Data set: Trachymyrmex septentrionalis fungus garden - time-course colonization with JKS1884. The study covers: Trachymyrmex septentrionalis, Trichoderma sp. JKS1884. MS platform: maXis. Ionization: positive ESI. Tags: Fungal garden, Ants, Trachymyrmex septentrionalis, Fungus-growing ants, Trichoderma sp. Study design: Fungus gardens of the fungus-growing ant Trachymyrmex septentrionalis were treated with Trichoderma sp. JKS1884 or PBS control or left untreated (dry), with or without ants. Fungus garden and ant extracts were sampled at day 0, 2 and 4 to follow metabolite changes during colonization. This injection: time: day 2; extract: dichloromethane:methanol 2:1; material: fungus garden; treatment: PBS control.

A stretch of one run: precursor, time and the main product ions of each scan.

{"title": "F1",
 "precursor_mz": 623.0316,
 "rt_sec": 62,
 "Mz": [331.9551, 393.9700, 413.9779, 415.9712, 455.9859, 475.9930, 477.9880, 540.0059, 558.0169, 623.0321],
 "h": [10, 22, 15, 13, 17, 21, 33, 97, 34, 100]}

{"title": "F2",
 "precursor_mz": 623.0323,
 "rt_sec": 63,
 "Mz": [393.9701, 413.9747, 415.9713, 455.9875, 475.9937, 477.9896, 540.0054, 541.0088, 558.0163, 623.0322],
 "h": [19, 13, 12, 19, 22, 38, 92, 9, 33, 100]}

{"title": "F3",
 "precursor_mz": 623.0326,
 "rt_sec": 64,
 "Mz": [331.9524, 393.9686, 413.9745, 415.9713, 455.9864, 475.9922, 477.9887, 540.0056, 558.0167, 623.0314],
 "h": [12, 20, 13, 14, 18, 22, 39, 97, 31, 100]}

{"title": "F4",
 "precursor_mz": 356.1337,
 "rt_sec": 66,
 "Mz": [116.0735, 132.0844, 133.0537, 133.0912, 134.0618, 178.0889, 196.1449, 197.1282, 292.1129, 310.1300],
 "h": [20, 100, 64, 12, 9, 21, 23, 16, 15, 10]}

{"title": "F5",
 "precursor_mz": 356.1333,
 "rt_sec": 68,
 "Mz": [105.0746, 116.0755, 130.0674, 132.0843, 133.0537, 133.0842, 150.0936, 178.0897, 197.1285, 310.1339],
 "h": [14, 10, 10, 100, 53, 20, 14, 46, 24, 12]}

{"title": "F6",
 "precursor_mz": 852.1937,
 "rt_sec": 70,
 "Mz": [116.0747, 132.1065, 185.1648, 229.1541, 231.1722, 232.1714, 622.0282, 623.0362],
 "h": [20, 5, 7, 44, 100, 15, 58, 9]}

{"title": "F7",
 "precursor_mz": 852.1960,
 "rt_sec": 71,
 "Mz": [116.0764, 117.0769, 132.1051, 229.1552, 230.1574, 231.1712, 232.1766, 233.1780, 622.0310, 623.0301],
 "h": [22, 4, 11, 57, 10, 100, 9, 4, 82, 13]}

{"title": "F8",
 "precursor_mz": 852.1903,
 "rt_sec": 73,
 "Mz": [116.0764, 117.0786, 185.1621, 229.1529, 230.1614, 231.1719, 232.1756, 357.1644, 622.0303, 623.0301],
 "h": [16, 5, 8, 47, 9, 100, 22, 5, 77, 14]}

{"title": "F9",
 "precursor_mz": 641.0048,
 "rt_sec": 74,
 "Mz": [284.9997, 296.1295, 297.0989, 339.0390, 435.1238, 562.0248, 582.0463, 602.0286, 603.0364, 641.0094],
 "h": [16, 20, 21, 15, 15, 22, 17, 100, 22, 17]}

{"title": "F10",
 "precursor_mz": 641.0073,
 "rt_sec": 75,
 "Mz": [158.1223, 262.1241, 353.1769, 360.1526, 360.2078, 371.2578, 435.1703, 602.0249, 603.0253, 621.9042],
 "h": [12, 10, 12, 16, 11, 13, 10, 100, 13, 14]}

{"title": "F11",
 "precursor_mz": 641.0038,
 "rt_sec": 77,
 "Mz": [339.1402, 353.1814, 359.0977, 386.1436, 393.9523, 522.0099, 540.0056, 562.0386, 602.0308, 603.0090],
 "h": [12, 14, 13, 12, 17, 17, 14, 15, 100, 19]}

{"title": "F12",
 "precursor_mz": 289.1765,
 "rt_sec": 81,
 "Mz": [133.1058, 144.1057, 145.1112, 152.0249, 161.0983, 169.0529, 174.0975, 175.1195, 247.0856, 247.1309],
 "h": [6, 100, 24, 6, 7, 6, 6, 9, 10, 6]}

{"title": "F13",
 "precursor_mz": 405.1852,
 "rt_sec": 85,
 "Mz": [128.0763, 139.1136, 144.1068, 194.1152, 216.1249, 234.1208, 241.1506, 244.1197, 246.1005, 262.1307],
 "h": [32, 7, 47, 7, 7, 7, 7, 25, 13, 100]}

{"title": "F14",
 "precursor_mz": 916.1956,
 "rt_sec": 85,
 "Mz": [136.0796, 137.0767, 249.1581, 292.1622, 293.1695, 295.0734, 295.1642, 296.1677, 622.0349, 644.0107],
 "h": [100, 9, 21, 9, 61, 11, 100, 26, 26, 13]}

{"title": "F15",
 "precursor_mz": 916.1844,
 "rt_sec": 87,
 "Mz": [136.0797, 278.1364, 293.1735, 294.1789, 295.1640, 296.1716, 297.1331, 297.1733, 622.0363, 644.0204],
 "h": [75, 8, 27, 8, 100, 15, 5, 6, 12, 11]}

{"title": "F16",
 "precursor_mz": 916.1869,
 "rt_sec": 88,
 "Mz": [136.0578, 136.0793, 137.0781, 249.1602, 293.1295, 293.1723, 295.1668, 296.1690, 622.0328, 644.0096],
 "h": [6, 100, 6, 12, 7, 37, 82, 11, 19, 8]}

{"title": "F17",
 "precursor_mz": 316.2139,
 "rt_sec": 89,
 "Mz": [102.0954, 115.0434, 116.0750, 116.1133, 159.0671, 173.1321, 176.0919, 216.1246, 217.1289, 316.2130],
 "h": [12, 13, 15, 9, 36, 15, 15, 100, 15, 17]}

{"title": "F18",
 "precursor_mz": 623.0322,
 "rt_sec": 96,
 "Mz": [331.9545, 393.9706, 413.9776, 415.9717, 455.9870, 475.9929, 477.9892, 540.0056, 558.0156, 623.0320],
 "h": [12, 20, 16, 13, 19, 21, 41, 100, 32, 93]}

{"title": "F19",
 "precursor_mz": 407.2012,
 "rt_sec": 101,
 "Mz": [128.0742, 133.0537, 144.1054, 216.1244, 226.1113, 244.1187, 246.1015, 248.1144, 262.1284, 289.1696],
 "h": [10, 28, 45, 10, 10, 39, 38, 19, 100, 11]}

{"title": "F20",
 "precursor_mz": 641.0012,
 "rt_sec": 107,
 "Mz": [229.0988, 357.1751, 385.1417, 394.0526, 400.2336, 518.0004, 540.0043, 602.0204, 603.0382, 637.9801],
 "h": [9, 9, 16, 9, 10, 10, 14, 100, 13, 10]}

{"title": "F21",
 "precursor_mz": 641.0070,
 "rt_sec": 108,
 "Mz": [127.0544, 235.0302, 295.1202, 352.1423, 384.0824, 424.0860, 579.9797, 602.0244, 603.0303, 641.0085],
 "h": [10, 9, 10, 10, 8, 8, 8, 100, 18, 11]}

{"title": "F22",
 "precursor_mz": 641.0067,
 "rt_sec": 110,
 "Mz": [148.0608, 228.1368, 351.0896, 383.1971, 460.2038, 510.2016, 563.1072, 582.0219, 602.0214, 603.0323],
 "h": [6, 8, 7, 6, 6, 7, 7, 12, 100, 16]}

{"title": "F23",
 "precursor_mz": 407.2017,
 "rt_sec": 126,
 "Mz": [116.0787, 130.0899, 133.0526, 136.0753, 216.1271, 229.1554, 244.1207, 248.1124, 262.1280, 263.1315],
 "h": [8, 16, 100, 7, 8, 8, 30, 54, 71, 11]}

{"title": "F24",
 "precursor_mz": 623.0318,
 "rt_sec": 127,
 "Mz": [393.9696, 413.9762, 415.9723, 455.9879, 475.9921, 477.9875, 540.0057, 541.0080, 558.0154, 623.0308],
 "h": [21, 14, 14, 19, 24, 40, 100, 12, 33, 95]}

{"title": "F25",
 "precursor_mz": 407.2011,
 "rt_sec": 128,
 "Mz": [115.0426, 130.0905, 133.0537, 226.1087, 229.1532, 230.1043, 244.1222, 248.1156, 262.1300, 405.1971],
 "h": [12, 24, 100, 10, 7, 7, 18, 18, 68, 5]}

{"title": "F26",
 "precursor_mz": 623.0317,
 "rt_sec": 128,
 "Mz": [393.9710, 413.9776, 415.9709, 455.9872, 475.9921, 477.9883, 540.0061, 541.0095, 558.0171, 623.0316],
 "h": [22, 15, 14, 20, 23, 42, 100, 12, 34, 91]}

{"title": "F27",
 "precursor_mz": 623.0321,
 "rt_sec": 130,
 "Mz": [331.9535, 393.9706, 413.9772, 415.9731, 455.9882, 475.9930, 477.9889, 540.0054, 558.0163, 623.0320],
 "h": [11, 23, 15, 13, 21, 24, 38, 100, 34, 98]}

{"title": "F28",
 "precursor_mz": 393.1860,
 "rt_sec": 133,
 "Mz": [115.0484, 120.0833, 133.0528, 144.1031, 149.0260, 188.0955, 215.1396, 216.0860, 217.0919, 234.0956],
 "h": [9, 10, 100, 9, 9, 9, 13, 23, 8, 19]}

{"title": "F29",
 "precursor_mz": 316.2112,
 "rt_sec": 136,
 "Mz": [102.0974, 103.0939, 115.0428, 123.1218, 159.1165, 171.1038, 184.1702, 213.1254, 259.1282, 316.2097],
 "h": [100, 7, 7, 18, 24, 5, 8, 15, 7, 20]}

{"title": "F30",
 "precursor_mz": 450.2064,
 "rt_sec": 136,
 "Mz": [133.0534, 144.1048, 209.1293, 210.1402, 237.1240, 255.1340, 256.0819, 300.1544, 415.1664, 432.2026],
 "h": [38, 62, 100, 12, 16, 26, 44, 42, 23, 15]}

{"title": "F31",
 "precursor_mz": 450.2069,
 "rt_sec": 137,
 "Mz": [133.0524, 144.1052, 181.1366, 198.1117, 209.1287, 255.1352, 256.0818, 300.1534, 415.1661, 432.1969],
 "h": [90, 87, 37, 24, 100, 76, 71, 84, 23, 30]}

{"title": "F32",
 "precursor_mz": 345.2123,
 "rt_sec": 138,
 "Mz": [127.0887, 141.1052, 142.0898, 152.0700, 156.1048, 168.0698, 169.0971, 186.1239, 187.1084, 201.1250],
 "h": [42, 64, 48, 14, 19, 12, 22, 80, 95, 100]}

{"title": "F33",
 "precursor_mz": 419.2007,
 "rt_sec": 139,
 "Mz": [98.1026, 133.0531, 144.1054, 159.0962, 161.0438, 230.1382, 258.0881, 258.1303, 276.1456, 277.1542],
 "h": [8, 87, 33, 17, 7, 12, 8, 24, 100, 14]}

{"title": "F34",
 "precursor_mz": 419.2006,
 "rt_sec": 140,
 "Mz": [98.1025, 128.0756, 133.0534, 144.1078, 154.0967, 158.1200, 159.0895, 258.1327, 259.1386, 276.1447],
 "h": [13, 13, 80, 13, 9, 9, 14, 43, 11, 100]}

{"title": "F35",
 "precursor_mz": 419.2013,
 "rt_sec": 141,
 "Mz": [110.0768, 115.0425, 128.0745, 133.0535, 144.1051, 218.0775, 230.1388, 258.1383, 276.1474, 277.1456],
 "h": [12, 11, 12, 100, 46, 10, 14, 34, 76, 11]}

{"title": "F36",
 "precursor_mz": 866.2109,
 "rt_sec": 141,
 "Mz": [199.1856, 245.1855, 246.1906, 622.0302, 623.0289],
 "h": [4, 100, 17, 49, 7]}

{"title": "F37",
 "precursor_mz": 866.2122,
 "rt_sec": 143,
 "Mz": [136.0765, 171.0763, 187.1444, 199.1820, 227.1831, 245.1870, 246.1853, 247.1822, 622.0306, 623.0234],
 "h": [5, 5, 6, 7, 6, 100, 17, 9, 72, 9]}

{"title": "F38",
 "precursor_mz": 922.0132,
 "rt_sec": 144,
 "Mz": [267.0853, 301.0727, 302.0709, 304.1668, 305.1376, 310.1708, 410.2274, 601.5982, 653.2214, 922.0164],
 "h": [3, 42, 11, 4, 10, 5, 3, 3, 4, 100]}

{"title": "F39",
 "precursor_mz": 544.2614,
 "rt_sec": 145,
 "Mz": [110.0770, 116.0761, 187.1122, 217.0811, 220.1050, 227.0671, 231.0580, 245.0764, 269.1592, 301.0771],
 "h": [20, 33, 19, 31, 15, 23, 16, 100, 31, 21]}

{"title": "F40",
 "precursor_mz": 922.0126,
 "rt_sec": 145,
 "Mz": [132.0866, 287.1375, 301.0733, 302.0790, 303.0652, 303.1212, 491.2022, 537.1913, 789.9863, 922.0114],
 "h": [7, 6, 52, 4, 4, 4, 4, 4, 5, 100]}

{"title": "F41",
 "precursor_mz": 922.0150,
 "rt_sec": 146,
 "Mz": [159.0972, 189.1248, 287.1382, 301.0699, 302.0894, 305.1265, 319.0835, 541.2197, 608.1774, 922.0134],
 "h": [4, 5, 9, 31, 4, 5, 3, 4, 4, 100]}

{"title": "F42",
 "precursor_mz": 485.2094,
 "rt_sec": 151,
 "Mz": [132.0839, 133.0532, 144.1059, 178.0881, 232.0992, 243.1139, 256.0822, 276.1439, 289.1216, 334.1383],
 "h": [31, 68, 24, 100, 20, 21, 21, 95, 30, 24]}

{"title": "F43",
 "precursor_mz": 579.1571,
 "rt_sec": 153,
 "Mz": [146.0727, 187.1434, 213.1202, 293.1747, 299.1447, 301.0732, 302.0763, 307.1495, 309.1365, 309.1667],
 "h": [5, 5, 5, 16, 9, 100, 22, 9, 9, 13]}

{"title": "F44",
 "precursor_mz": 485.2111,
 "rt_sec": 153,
 "Mz": [133.0530, 134.0576, 144.1021, 158.1202, 178.0894, 194.0864, 258.1288, 276.1462, 277.1409, 293.1739],
 "h": [100, 9, 17, 8, 12, 8, 11, 56, 8, 14]}

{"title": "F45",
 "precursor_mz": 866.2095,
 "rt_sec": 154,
 "Mz": [132.1046, 199.1813, 245.1872, 246.1881, 622.0313, 623.0341],
 "h": [7, 7, 100, 13, 59, 12]}

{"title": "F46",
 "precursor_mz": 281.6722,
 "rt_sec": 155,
 "Mz": [110.0766, 120.0844, 121.0907, 156.0122, 166.0610, 183.1158, 204.0481, 205.0522, 206.0386, 237.1352],
 "h": [26, 100, 25, 9, 20, 9, 14, 11, 11, 35]}

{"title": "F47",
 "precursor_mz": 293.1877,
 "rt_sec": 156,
 "Mz": [102.0970, 103.1014, 110.0800, 123.1212, 136.0795, 145.0529, 202.1086, 203.1103, 228.1250, 291.1631],
 "h": [32, 5, 7, 27, 6, 30, 100, 10, 9, 6]}

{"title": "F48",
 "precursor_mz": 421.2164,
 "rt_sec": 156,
 "Mz": [98.1036, 120.0816, 133.0525, 134.0573, 144.1029, 187.1113, 258.1351, 259.1351, 276.1447, 277.1463],
 "h": [7, 5, 100, 7, 15, 6, 21, 8, 90, 10]}

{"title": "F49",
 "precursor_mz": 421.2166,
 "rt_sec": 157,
 "Mz": [98.1029, 120.0850, 133.0531, 134.0551, 136.0755, 144.1054, 258.1344, 262.1280, 276.1453, 277.1507],
 "h": [10, 8, 100, 6, 5, 19, 19, 6, 81, 8]}

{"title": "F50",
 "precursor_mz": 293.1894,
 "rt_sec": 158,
 "Mz": [102.0966, 110.0762, 123.1219, 131.0875, 136.0773, 145.0512, 193.1381, 202.1084, 203.1138, 291.1599],
 "h": [21, 6, 24, 5, 6, 27, 7, 100, 16, 5]}

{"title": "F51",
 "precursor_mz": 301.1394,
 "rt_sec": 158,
 "Mz": [96.0497, 114.0613, 116.0764, 120.0841, 132.0833, 144.1052, 158.1205, 159.0932, 170.0606, 209.1294],
 "h": [17, 15, 21, 16, 23, 100, 21, 91, 19, 28]}

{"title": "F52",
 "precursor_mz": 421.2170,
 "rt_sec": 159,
 "Mz": [98.1018, 133.0532, 134.0578, 144.1040, 243.1720, 258.1307, 262.1294, 263.1301, 276.1443, 277.1475],
 "h": [9, 100, 5, 36, 6, 21, 22, 5, 63, 6]}

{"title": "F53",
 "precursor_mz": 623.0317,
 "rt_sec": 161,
 "Mz": [331.9535, 393.9704, 413.9777, 415.9718, 455.9868, 475.9934, 477.9892, 540.0053, 558.0166, 623.0323],
 "h": [13, 23, 17, 14, 20, 24, 38, 98, 32, 100]}

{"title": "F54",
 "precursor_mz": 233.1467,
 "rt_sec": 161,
 "Mz": [110.0754, 116.0748, 164.1205, 166.0649, 178.1334, 191.1481, 209.1416, 217.1642, 220.1113, 223.1584],
 "h": [100, 15, 17, 31, 38, 11, 18, 11, 33, 49]}

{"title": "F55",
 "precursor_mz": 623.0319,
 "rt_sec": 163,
 "Mz": [393.9702, 413.9770, 415.9719, 455.9865, 475.9944, 477.9887, 540.0062, 541.0076, 558.0171, 623.0329],
 "h": [22, 15, 15, 20, 22, 39, 100, 13, 34, 93]}

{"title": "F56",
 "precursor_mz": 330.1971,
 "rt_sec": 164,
 "Mz": [110.0775, 166.0626, 171.1520, 173.1290, 185.1655, 199.1478, 231.1688, 233.1395, 237.1365, 261.1379],
 "h": [28, 40, 100, 26, 23, 28, 26, 24, 78, 23]}

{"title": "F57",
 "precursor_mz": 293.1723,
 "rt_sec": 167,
 "Mz": [110.0761, 123.1204, 136.0804, 145.0524, 202.1067, 228.1215, 237.1366, 275.1606, 276.1658, 293.1720],
 "h": [2, 3, 3, 6, 10, 3, 3, 13, 3, 100]}

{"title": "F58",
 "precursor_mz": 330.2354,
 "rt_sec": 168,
 "Mz": [110.0768, 115.0446, 116.1111, 166.0635, 171.1505, 173.1314, 185.1633, 209.1447, 233.1390, 237.1362],
 "h": [39, 17, 50, 17, 16, 100, 22, 17, 25, 40]}

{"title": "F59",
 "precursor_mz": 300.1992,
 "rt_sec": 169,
 "Mz": [123.1216, 143.0972, 143.1211, 144.1053, 159.0698, 189.1274, 202.1086, 216.1240, 227.1420, 245.1523],
 "h": [10, 9, 20, 100, 12, 6, 36, 29, 6, 13]}

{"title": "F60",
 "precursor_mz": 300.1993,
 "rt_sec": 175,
 "Mz": [102.0979, 123.1205, 143.1207, 159.0690, 193.1366, 202.1086, 203.1134, 216.1247, 217.1279, 245.1471],
 "h": [39, 35, 38, 25, 13, 100, 17, 90, 12, 11]}
